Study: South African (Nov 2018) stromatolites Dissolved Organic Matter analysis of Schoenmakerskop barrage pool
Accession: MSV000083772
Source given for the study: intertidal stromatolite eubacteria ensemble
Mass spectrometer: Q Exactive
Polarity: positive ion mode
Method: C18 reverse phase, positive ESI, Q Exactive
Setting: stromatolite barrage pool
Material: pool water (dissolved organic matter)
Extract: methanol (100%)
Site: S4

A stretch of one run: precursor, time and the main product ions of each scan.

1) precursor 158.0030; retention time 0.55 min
{78.997, 9}
{97.008, 39}
{106.992, 47}
{111.968, 3}
{125.002, 100}
{130.008, 2}
{148.018, 3}
{158.003, 2}

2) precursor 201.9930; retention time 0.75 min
{78.997, 11}
{97.008, 77}
{97.991, 2}
{102.013, 2}
{116.002, 2}
{120.024, 30}
{123.068, 2}
{125.003, 2}
{130.008, 64}
{148.018, 100}
{150.982, 2}
{168.993, 3}
{171.034, 3}
{196.986, 2}

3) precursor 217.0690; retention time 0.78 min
{88.969, 7}
{113.964, 22}
{122.019, 12}
{128.951, 57}
{131.974, 14}
{134.853, 16}
{146.961, 42}
{175.879, 7}
{184.941, 8}
{185.042, 9}
{193.890, 37}
{193.946, 35}
{212.007, 9}
{217.068, 100}

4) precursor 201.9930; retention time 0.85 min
{78.997, 12}
{84.960, 3}
{97.008, 75}
{97.991, 5}
{116.002, 5}
{120.024, 29}
{125.002, 3}
{130.008, 60}
{133.017, 3}
{148.018, 100}
{150.981, 3}
{161.001, 3}
{168.992, 3}
{178.988, 8}

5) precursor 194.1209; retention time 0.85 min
{78.984, 1}
{82.933, 1}
{96.995, 22}
{108.961, 1}
{115.006, 2}
{118.954, 1}
{121.032, 1}
{141.970, 4}
{142.978, 2}
{147.957, 1}
{156.957, 1}
{170.973, 7}
{176.110, 10}
{194.121, 100}

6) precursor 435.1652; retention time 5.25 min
{123.080, 37}
{135.081, 35}
{187.111, 36}
{283.133, 38}
{325.144, 42}
{343.155, 38}
{353.137, 44}
{353.175, 42}
{371.147, 61}
{389.159, 62}
{399.138, 56}
{399.190, 35}
{417.149, 100}
{417.197, 44}

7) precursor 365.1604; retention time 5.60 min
{213.128, 29}
{221.130, 38}
{241.123, 31}
{255.138, 29}
{259.133, 37}
{283.133, 34}
{301.144, 54}
{319.154, 50}
{329.138, 41}
{329.175, 41}
{347.149, 79}
{347.187, 30}
{348.183, 31}
{365.156, 100}

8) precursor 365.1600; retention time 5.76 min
{135.080, 25}
{213.127, 26}
{255.138, 27}
{259.132, 33}
{283.133, 27}
{287.128, 26}
{301.144, 47}
{301.180, 27}
{319.154, 39}
{329.138, 31}
{329.175, 40}
{347.148, 67}
{347.186, 39}
{365.155, 100}

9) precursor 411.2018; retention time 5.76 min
{99.044, 41}
{109.065, 43}
{125.060, 50}
{135.080, 41}
{137.096, 47}
{139.075, 47}
{165.091, 100}
{175.112, 49}
{189.127, 44}
{231.138, 49}
{287.164, 42}
{329.175, 58}
{375.182, 77}
{376.140, 41}

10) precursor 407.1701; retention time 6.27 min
{109.065, 45}
{123.080, 49}
{135.080, 44}
{161.096, 40}
{301.144, 49}
{325.180, 44}
{343.154, 64}
{343.191, 55}
{361.164, 59}
{371.149, 51}
{371.185, 50}
{389.159, 100}
{389.197, 71}
{407.165, 89}

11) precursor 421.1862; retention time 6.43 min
{107.085, 38}
{119.086, 36}
{123.080, 41}
{154.123, 44}
{175.111, 36}
{297.148, 37}
{311.164, 37}
{339.159, 38}
{357.170, 67}
{375.181, 45}
{385.161, 50}
{386.165, 36}
{403.172, 100}
{404.175, 42}

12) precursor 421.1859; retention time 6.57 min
{107.085, 36}
{109.065, 46}
{119.085, 41}
{123.080, 41}
{135.080, 36}
{161.096, 37}
{297.148, 40}
{311.164, 36}
{339.159, 49}
{357.170, 66}
{375.182, 53}
{385.160, 52}
{403.171, 100}
{404.173, 47}

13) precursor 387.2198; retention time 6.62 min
{81.070, 12}
{95.085, 10}
{99.080, 10}
{107.086, 10}
{123.080, 11}
{135.080, 10}
{323.165, 12}
{341.139, 11}
{341.176, 15}
{351.161, 9}
{369.133, 17}
{369.171, 22}
{369.209, 10}
{387.223, 100}

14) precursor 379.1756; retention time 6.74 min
{109.065, 36}
{161.096, 38}
{255.138, 38}
{273.149, 38}
{287.165, 36}
{297.149, 41}
{301.144, 38}
{315.159, 63}
{333.170, 52}
{343.154, 53}
{344.155, 35}
{361.164, 91}
{362.164, 55}
{379.173, 100}

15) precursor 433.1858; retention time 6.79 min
{107.086, 60}
{109.065, 52}
{121.101, 54}
{123.080, 54}
{135.081, 56}
{149.096, 53}
{171.117, 51}
{175.111, 57}
{369.170, 74}
{387.179, 62}
{397.164, 54}
{397.208, 61}
{415.166, 100}
{415.223, 80}

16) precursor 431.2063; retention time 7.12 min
{95.086, 26}
{107.086, 26}
{109.065, 24}
{119.086, 26}
{123.080, 24}
{133.101, 27}
{135.080, 30}
{145.101, 27}
{149.096, 23}
{367.191, 29}
{385.205, 24}
{395.186, 31}
{413.198, 53}
{431.210, 100}

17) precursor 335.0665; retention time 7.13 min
{107.086, 15}
{109.065, 14}
{133.101, 15}
{159.117, 17}
{201.127, 14}
{271.169, 19}
{289.144, 16}
{299.164, 17}
{299.200, 17}
{317.056, 31}
{317.138, 20}
{317.175, 30}
{317.212, 18}
{335.066, 100}

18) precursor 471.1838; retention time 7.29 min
{81.070, 28}
{107.085, 35}
{119.086, 33}
{121.101, 28}
{123.080, 35}
{133.101, 32}
{135.080, 29}
{145.101, 33}
{159.117, 31}
{161.096, 29}
{173.096, 29}
{175.112, 30}
{453.180, 38}
{471.187, 100}

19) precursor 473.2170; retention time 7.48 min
{95.086, 27}
{107.086, 31}
{119.085, 30}
{121.101, 29}
{123.080, 25}
{135.080, 27}
{145.101, 23}
{159.117, 22}
{161.096, 25}
{173.096, 25}
{395.185, 22}
{423.182, 25}
{455.200, 39}
{473.213, 100}

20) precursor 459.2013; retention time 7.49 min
{95.085, 42}
{107.086, 50}
{109.065, 42}
{119.086, 44}
{121.101, 37}
{133.101, 41}
{145.101, 46}
{159.117, 41}
{161.096, 36}
{173.096, 37}
{367.191, 36}
{395.180, 41}
{413.190, 46}
{441.182, 100}

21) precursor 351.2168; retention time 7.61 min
{93.070, 46}
{95.086, 53}
{107.086, 60}
{109.101, 50}
{119.085, 54}
{123.080, 46}
{135.080, 45}
{171.117, 49}
{273.185, 51}
{287.164, 51}
{315.196, 88}
{333.169, 72}
{333.206, 71}
{351.214, 100}

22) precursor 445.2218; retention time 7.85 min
{95.086, 46}
{107.086, 47}
{109.065, 32}
{109.101, 32}
{119.086, 34}
{121.101, 38}
{133.101, 33}
{145.101, 35}
{175.112, 31}
{381.207, 37}
{399.219, 31}
{409.199, 44}
{427.213, 77}
{445.226, 100}

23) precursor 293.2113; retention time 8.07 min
{81.070, 52}
{95.085, 63}
{107.085, 72}
{109.101, 53}
{119.085, 58}
{121.101, 64}
{133.101, 59}
{145.101, 56}
{147.117, 51}
{159.117, 55}
{233.117, 51}
{275.164, 71}
{275.201, 99}
{293.209, 100}

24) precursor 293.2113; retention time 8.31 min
{95.085, 71}
{99.044, 75}
{105.070, 54}
{107.085, 63}
{119.085, 58}
{121.101, 64}
{133.101, 57}
{147.117, 81}
{159.117, 54}
{215.143, 54}
{257.154, 91}
{275.164, 82}
{275.201, 95}
{293.209, 100}

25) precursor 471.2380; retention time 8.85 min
{95.085, 38}
{107.086, 37}
{109.101, 48}
{119.085, 48}
{121.101, 40}
{123.080, 32}
{133.101, 39}
{145.101, 41}
{149.096, 32}
{157.101, 36}
{159.117, 35}
{173.096, 36}
{453.221, 47}
{471.235, 100}

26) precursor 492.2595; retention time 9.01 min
{95.086, 65}
{107.086, 48}
{109.065, 54}
{109.101, 53}
{119.085, 53}
{121.101, 53}
{133.101, 50}
{145.101, 48}
{159.117, 52}
{429.224, 53}
{439.254, 71}
{457.210, 100}
{457.263, 77}
{475.226, 72}
